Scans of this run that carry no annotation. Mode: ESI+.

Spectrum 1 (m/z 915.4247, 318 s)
527.2286[3]
545.2448[2]
601.3134[100]
601.3887[3]
602.3154[35]
603.3162[10]
604.3211[6]

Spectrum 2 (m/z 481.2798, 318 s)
169.0863[4]
177.1721[6]
184.1698[4]
242.9821[5]
259.1292[6]
262.9988[5]
388.2951[4]
425.3454[5]
443.3562[22]
461.3254[5]
461.3649[12]
478.3534[8]
479.3408[9]
481.2762[100]

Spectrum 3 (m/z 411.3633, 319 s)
83.0809[17]
135.1132[28]
161.1338[18]
178.1662[18]
187.1439[23]
189.1662[21]
191.1744[26]
203.1759[46]
217.1956[28]
244.2046[20]
247.1953[22]
393.3530[39]
409.2786[17]
411.3663[100]

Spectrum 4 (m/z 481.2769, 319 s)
123.0757[46]
173.1369[35]
174.1400[32]
207.1030[40]
311.2415[35]
336.2716[40]
391.8204[30]
419.3325[41]
425.3452[41]
433.3477[32]
443.3512[93]
461.3631[59]
479.2596[60]
479.3500[100]

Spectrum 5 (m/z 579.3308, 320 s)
180.9897[25]
234.9953[12]
262.9941[100]
264.0048[31]
293.1171[18]
319.0592[42]
375.1216[27]
393.1379[23]
449.1924[90]
450.1911[17]
505.2588[31]
523.2794[14]
524.2756[11]
579.3340[57]

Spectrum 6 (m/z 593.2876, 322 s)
133.0865[72]
147.0792[55]
162.9852[42]
221.1195[41]
251.1365[56]
277.1836[46]
321.2774[42]
377.3062[45]
411.3813[44]
465.2672[48]
575.4749[76]
577.3768[44]
590.3228[100]
591.3763[48]

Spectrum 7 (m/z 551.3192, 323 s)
85.0988[3]
279.0584[3]
280.8726[2]
337.1074[2]
344.9440[3]
393.3025[2]
430.7681[3]
450.2766[2]
452.2513[3]
477.2593[4]
478.2407[6]
549.3256[9]
549.3873[6]
551.3187[100]

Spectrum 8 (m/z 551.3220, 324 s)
131.0669[6]
149.0599[7]
163.0688[5]
203.1381[5]
223.0601[10]
275.1637[5]
285.0128[5]
297.0784[9]
298.3480[5]
477.2447[8]
520.4134[5]
549.3074[11]
549.3839[9]
551.3251[100]

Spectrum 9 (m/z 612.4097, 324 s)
156.1106[8]
157.0860[7]
166.0923[9]
179.1242[7]
267.0095[10]
293.9009[6]
297.0818[6]
297.2407[10]
371.0592[6]
375.1773[8]
411.3700[8]
609.4709[11]
610.5640[6]
612.4131[100]

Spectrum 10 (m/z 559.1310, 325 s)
207.1181[2]
209.1181[1]
228.9384[1]
245.1576[1]
285.9931[1]
287.0049[3]
331.1961[1]
355.0775[2]
356.0690[1]
357.0636[2]
373.1082[3]
374.0964[3]
546.3805[1]
559.1314[100]

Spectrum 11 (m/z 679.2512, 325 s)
175.1324[2]
337.1042[28]
338.1082[6]
338.1398[2]
365.0762[3]
365.1385[100]
365.8838[3]
366.1416[14]
391.2084[3]
513.3563[3]
658.4667[3]
675.4590[4]
677.4135[3]
677.4951[7]

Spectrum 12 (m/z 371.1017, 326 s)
149.0416[11]
193.9897[8]
200.8549[8]
266.9995[24]
268.9686[10]
281.0549[14]
285.0134[65]
286.0039[14]
299.0613[22]
355.0698[100]
356.0732[46]
357.0642[10]
369.2784[12]
371.1061[15]

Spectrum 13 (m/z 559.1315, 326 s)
117.0879[8]
203.1260[3]
223.0652[3]
226.0614[2]
301.0509[3]
301.2149[3]
357.0732[6]
372.0976[3]
373.1052[6]
373.3686[2]
390.3373[2]
556.4142[3]
557.3669[3]
559.1318[100]

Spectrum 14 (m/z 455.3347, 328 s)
137.0588[12]
165.1431[6]
181.0807[6]
191.1362[9]
249.1429[6]
323.2941[7]
357.2433[6]
398.3117[8]
427.3398[9]
437.3372[13]
452.3134[11]
453.3290[12]
453.3751[6]
455.3366[100]

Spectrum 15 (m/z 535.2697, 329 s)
151.1133[6]
251.0295[5]
255.1663[4]
279.2317[4]
407.2175[5]
419.2375[5]
433.1997[7]
475.2951[11]
493.3260[9]
494.3356[4]
497.2858[8]
532.3739[7]
533.3788[9]
535.2692[100]

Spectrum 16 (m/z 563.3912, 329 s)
207.1342[100]
208.1363[16]
249.1450[28]
251.1261[44]
267.1577[45]
282.2781[13]
283.2823[9]
298.1444[17]
335.1772[8]
337.1049[9]
560.4275[35]
561.3331[9]
561.3911[13]
563.3924[60]

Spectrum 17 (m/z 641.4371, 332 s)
108.0826[7]
283.2661[20]
284.2713[13]
311.2895[8]
337.1020[10]
346.2056[6]
371.1895[7]
403.7765[6]
411.1773[7]
438.2905[7]
621.2060[6]
638.6030[8]
639.6069[13]
641.4360[100]

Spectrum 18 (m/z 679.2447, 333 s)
187.1408[3]
251.1181[3]
337.1038[41]
338.1097[14]
357.2781[4]
357.6894[2]
365.1355[100]
366.1410[17]
373.3310[3]
423.0882[2]
517.3518[2]
675.4874[4]
676.4647[6]
677.4456[5]

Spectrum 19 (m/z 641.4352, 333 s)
85.0778[9]
136.1154[8]
157.1221[17]
175.1343[15]
247.8301[9]
283.2653[17]
398.2245[11]
496.3349[8]
570.2916[12]
622.4512[8]
626.4266[8]
639.3453[10]
639.4277[10]
641.4333[100]

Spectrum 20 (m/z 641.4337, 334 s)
173.1161[6]
256.1046[7]
283.2602[7]
337.1069[10]
384.3238[6]
467.3138[6]
632.8431[6]
638.3752[8]
638.5049[14]
638.6055[9]
639.3757[7]
639.4202[10]
639.6207[20]
641.4362[100]

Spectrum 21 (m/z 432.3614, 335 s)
150.0623[9]
151.0862[10]
153.0862[8]
173.1337[10]
180.9826[10]
191.0260[8]
191.1047[25]
213.0051[8]
229.0053[8]
355.9398[8]
413.3415[10]
414.3489[100]
415.3588[21]
432.3563[11]

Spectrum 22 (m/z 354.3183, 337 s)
77.0000[9]
79.0161[8]
101.0372[8]
101.0542[9]
115.0596[10]
129.0689[14]
132.0908[11]
147.0800[11]
149.1059[8]
313.2983[36]
314.2953[31]
331.3031[100]
332.3032[36]
354.3160[48]

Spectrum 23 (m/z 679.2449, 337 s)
251.1065[3]
267.0231[3]
337.1060[61]
337.1508[3]
338.1044[6]
350.3137[3]
364.1164[3]
365.1357[100]
366.1379[39]
378.3425[2]
473.3824[2]
631.9153[3]
676.3796[3]
677.4652[4]

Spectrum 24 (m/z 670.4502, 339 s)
186.1234[10]
297.2511[8]
327.1400[7]
337.1059[10]
391.3030[14]
445.2240[8]
481.2604[7]
652.3938[7]
655.0093[7]
667.4467[18]
667.7744[21]
668.1256[14]
668.4692[8]
670.4587[100]

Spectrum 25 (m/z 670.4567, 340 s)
145.0785[5]
177.0563[4]
203.1114[4]
213.1518[4]
217.0954[4]
244.1626[5]
333.3414[5]
337.1039[6]
667.4613[29]
667.5155[5]
667.7875[13]
668.1182[16]
668.4694[9]
670.4579[100]

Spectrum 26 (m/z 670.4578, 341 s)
138.0518[9]
175.1302[12]
215.1757[10]
277.1111[11]
306.2124[9]
369.8150[13]
372.8137[12]
615.4471[10]
667.4490[44]
667.7925[21]
667.9552[12]
668.1275[10]
668.4875[19]
670.4541[100]

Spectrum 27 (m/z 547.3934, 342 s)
191.1419[29]
207.0996[100]
221.1135[44]
235.1309[29]
251.1650[30]
282.1449[33]
331.2948[44]
337.1034[40]
338.1128[22]
524.9043[22]
544.3892[23]
545.3166[25]
545.3774[24]
547.3905[34]

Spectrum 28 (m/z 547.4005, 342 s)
207.0969[100]
221.1173[35]
282.1433[74]
296.9735[28]
333.2427[26]
337.0994[37]
393.2618[28]
423.3048[20]
524.9158[28]
524.9420[25]
525.4020[38]
545.3959[51]
545.4571[28]
547.3936[85]

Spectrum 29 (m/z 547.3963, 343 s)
97.0938[19]
190.1338[20]
207.0965[100]
208.1084[22]
328.0178[20]
331.2437[20]
331.3041[20]
337.0994[29]
379.2494[24]
494.0050[25]
524.4095[39]
524.9227[34]
526.4094[18]
545.4091[34]

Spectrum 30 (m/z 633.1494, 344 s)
223.0594[3]
224.0628[3]
225.0612[6]
226.0696[3]
299.0703[4]
301.0583[5]
355.0657[5]
356.0727[3]
357.0693[5]
371.1026[3]
373.0998[6]
374.1035[3]
631.4619[4]
633.1501[100]

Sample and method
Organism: Homo sapiens
Instrument: maXis
Study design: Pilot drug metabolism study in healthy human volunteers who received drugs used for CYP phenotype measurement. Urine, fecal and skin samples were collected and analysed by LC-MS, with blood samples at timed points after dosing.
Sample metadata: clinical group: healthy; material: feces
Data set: DrugMetabolism
